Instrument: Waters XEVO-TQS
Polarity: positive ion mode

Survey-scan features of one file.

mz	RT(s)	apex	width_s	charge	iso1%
407.533	600	2.1e6	263	-	-
168.089	600	1.8e6	51	-	-
167.833	600	1.6e6	51	-	-
119.062	600	1.6e6	28	-	-
149.592	600	1.4e6	16	-	-
263.073	600	1.4e6	19	-	-
192.859	600	1.1e6	28	-	-
260.449	600	1.1e6	25	-	-
312.037	603	2.8e6	82	-	-
260.961	603	2.6e6	130	-	-
318.950	603	2.3e6	28	-	-
122.326	603	1.8e6	22	-	-
176.986	603	1.6e6	51	-	-
227.870	603	1.3e6	28	-	-
293.988	603	1.3e6	28	-	-
192.667	603	1.3e6	41	-	-
122.070	607	4.3e6	310	-	-
161.113	607	3.2e6	76	-	-
311.781	607	2.8e6	133	-	-
346.216	607	2.4e6	44	-	-
200.988	607	1.9e6	41	-	-
235.935	607	1.8e6	32	-	-
170.650	607	1.8e6	25	-	-
181.915	607	1.7e6	73	-	-
227.806	607	1.4e6	57	-	-
364.137	607	1.2e6	22	-	-
118.357	610	3.8e6	136	-	-
293.732	610	1.8e6	32	-	-
312.293	610	1.8e6	161	-	-
261.217	610	1.8e6	22	-	-
363.625	610	1.8e6	35	-	-
487.795	610	1.4e6	25	-	-
408.877	610	1.2e6	44	-	-
228.126	610	1.1e6	41	-	-
312.805	610	1.0e6	22	-	-
121.942	613	5.0e6	152	-	-
147.096	613	3.0e6	136	-	-
164.953	613	2.9e6	190	-	-
293.475	613	1.7e6	32	-	-
227.934	613	1.5e6	16	-	-
